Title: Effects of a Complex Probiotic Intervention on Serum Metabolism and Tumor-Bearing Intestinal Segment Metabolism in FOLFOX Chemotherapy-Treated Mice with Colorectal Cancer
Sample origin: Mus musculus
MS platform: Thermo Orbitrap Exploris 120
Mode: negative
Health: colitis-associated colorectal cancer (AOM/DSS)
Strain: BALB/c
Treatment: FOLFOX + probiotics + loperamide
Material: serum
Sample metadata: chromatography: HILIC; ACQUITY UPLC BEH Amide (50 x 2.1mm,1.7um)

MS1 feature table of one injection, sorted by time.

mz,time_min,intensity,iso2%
556.886,3.22,2.4e4,-
199.097,3.23,9.6e4,-
254.015,3.24,7.0e4,-
201.113,3.24,6.0e4,-
478.984,3.24,2.7e4,-
236.004,3.26,3.2e4,-
680.955,3.29,1.6e6,-
485.001,3.29,9.5e5,-
545.970,3.29,6.3e5,-
103.040,3.29,3.8e5,-
493.992,3.30,2.0e6,-
741.003,3.30,1.7e6,-
373.009,3.30,1.6e6,-
592.026,3.30,1.3e6,-
997.989,3.30,1.1e6,-
1173.475,3.30,8.0e5,-
649.006,3.30,6.9e5,-
402.998,3.30,6.5e5,-
337.234,3.30,5.5e5,-
499.039,3.30,5.4e5,-
1121.493,3.30,5.0e5,-
1132.971,3.30,4.7e5,-
455.012,3.31,1.5e6,-
82.111,3.31,1.4e6,-
619.017,3.31,1.1e6,-
1120.992,3.31,1.1e6,-
100.334,3.31,1.0e6,-
604.013,3.31,8.2e5,-
645.515,3.31,7.7e5,-
731.009,3.31,7.6e5,-
1152.721,3.31,6.3e5,-
1179.717,3.31,5.2e5,-
483.042,3.31,5.0e5,-
137.759,3.31,4.8e5,-
401.040,3.31,4.7e5,-
875.485,3.31,4.7e5,-
155.032,3.31,4.5e5,-
772.991,3.31,4.4e5,-
93.116,3.31,4.1e5,-
362.980,3.31,3.6e5,-
1038.488,3.33,1.8e6,-
70.449,3.33,1.6e6,-
97.672,3.33,1.5e6,-
537.014,3.33,1.5e6,-
79.560,3.33,1.3e6,-
701.020,3.33,8.1e5,-
1125.385,3.33,7.8e5,-
826.015,3.33,7.4e5,-
115.895,3.33,6.8e5,-
88.671,3.33,6.7e5,-
94.447,3.33,6.4e5,-
1113.691,3.33,6.3e5,-
949.018,3.33,6.2e5,-
99.003,3.33,6.0e5,-
89.891,3.33,5.7e5,-
1098.385,3.33,5.7e5,-
96.757,3.33,5.5e5,-
103.558,3.33,5.2e5,-
306.013,3.33,4.9e5,-
554.010,3.33,4.8e5,-
417.035,3.33,4.5e5,-
716.007,3.33,4.3e5,-
111.339,3.33,4.1e5,-
565.045,3.33,3.7e5,-
80.780,3.33,3.6e5,-
76.256,3.33,3.3e5,-
116.972,3.33,2.9e5,-
997.487,3.34,1.8e6,-
1190.514,3.34,1.7e6,-
1131.969,3.34,1.6e6,-
91.222,3.34,1.2e6,-
567.004,3.34,9.1e5,-
291.006,3.34,8.7e5,-
109.445,3.34,8.3e5,-
118.557,3.34,6.6e5,-
77.555,3.34,6.0e5,-
1176.684,3.34,5.9e5,-
117.258,3.34,5.1e5,-
86.667,3.34,4.9e5,-
85.335,3.34,4.7e5,-
95.778,3.34,3.5e5,-
463.011,3.34,2.5e5,-
575.493,3.35,1.8e6,-
72.999,3.35,1.7e6,-
673.025,3.35,1.7e6,-
676.990,3.36,1.5e6,-
968.467,3.36,1.4e6,-
886.463,3.36,1.3e6,-
1050.469,3.36,1.3e6,-
1091.472,3.36,1.2e6,-
927.466,3.36,1.2e6,-
1009.468,3.36,1.2e6,-
1143.952,3.36,1.1e6,-
127.001,3.36,1.1e6,-
942.994,3.36,1.0e6,-
171.027,3.36,9.8e5,-
1155.932,3.36,6.0e5,-
1021.448,3.36,5.8e5,-
1144.453,3.36,5.8e5,-
1103.452,3.36,5.8e5,-
647.969,3.37,1.9e6,-
594.987,3.37,1.8e6,-
635.987,3.37,1.8e6,-
856.940,3.37,1.7e6,-
1061.947,3.37,1.7e6,-
979.945,3.37,1.6e6,-
938.944,3.37,1.6e6,-
1032.925,3.37,1.5e6,-
729.972,3.37,1.5e6,-
804.461,3.37,1.4e6,-
897.942,3.37,1.4e6,-
770.973,3.37,1.3e6,-
845.462,3.37,1.2e6,-
1114.931,3.37,1.1e6,-
991.925,3.37,1.1e6,-
884.953,3.37,1.1e6,-
763.459,3.37,9.6e5,-
774.938,3.37,9.0e5,-
700.952,3.37,8.6e5,-
722.458,3.37,8.5e5,-
553.985,3.37,8.3e5,-
141.029,3.37,7.8e5,-
939.446,3.37,7.8e5,-
1073.929,3.37,6.9e5,-
689.472,3.37,6.8e5,-
898.444,3.37,6.7e5,-
636.490,3.37,6.7e5,-
823.956,3.37,6.1e5,-
717.992,3.37,5.7e5,-
811.976,3.37,5.5e5,-
595.489,3.37,5.3e5,-
864.958,3.37,4.8e5,-
472.002,3.37,4.5e5,-
140.993,3.37,3.9e5,-
553.010,3.37,2.8e5,-
642.979,3.37,2.4e5,-
962.906,3.37,1.9e5,-
532.981,3.38,2.0e6,-
688.971,3.38,1.7e6,-
141.027,3.38,1.5e6,-
815.940,3.38,1.4e6,-
662.059,3.38,1.4e6,-
606.968,3.38,1.4e6,-
950.924,3.38,1.1e6,-
545.970,3.38,1.1e6,-
639.953,3.38,9.6e5,-
741.951,3.38,9.1e5,-
966.956,3.38,9.0e5,-
587.474,3.38,8.8e5,-
802.950,3.38,8.4e5,-
389.999,3.38,8.1e5,-
857.444,3.38,7.9e5,-
868.921,3.38,7.8e5,-
733.937,3.38,7.7e5,-
782.954,3.38,7.4e5,-
744.063,3.38,6.6e5,-
681.456,3.38,6.0e5,-
648.471,3.38,5.7e5,-
876.938,3.38,4.6e5,-
607.471,3.38,4.6e5,-
720.948,3.38,4.4e5,-
909.921,3.38,4.3e5,-
816.441,3.38,4.3e5,-
651.935,3.38,3.9e5,-
1056.887,3.38,3.3e5,-
753.934,3.38,3.3e5,-
783.456,3.38,2.6e5,-
580.057,3.39,1.3e6,-
252.045,3.39,1.0e6,-
598.952,3.39,1.0e6,-
173.017,3.39,9.8e5,-
565.966,3.39,5.9e5,-
786.919,3.39,4.9e5,-
692.936,3.39,4.8e5,-
827.920,3.39,4.5e5,-
659.950,3.39,4.2e5,-
141.034,3.39,3.7e5,-
116.071,3.39,2.3e5,-
179.055,3.39,2.3e5,-
640.455,3.39,1.9e5,-
622.078,3.40,1.9e6,-
480.055,3.40,1.7e6,-
728.042,3.40,1.6e6,-
810.045,3.40,1.1e6,-
704.081,3.40,1.0e6,-
119.016,3.40,5.8e5,-
456.044,3.40,4.8e5,-
522.015,3.40,4.3e5,-
675.477,3.40,3.8e5,-
538.046,3.40,3.7e5,-
757.480,3.40,3.2e5,-
832.026,3.40,3.2e5,-
663.497,3.40,3.0e5,-
179.037,3.40,2.8e5,-
769.462,3.40,2.3e5,-
122.022,3.40,1.8e5,-
646.039,3.41,1.7e6,-
234.046,3.41,1.7e6,-
316.049,3.41,1.4e6,-
398.052,3.41,1.4e6,-
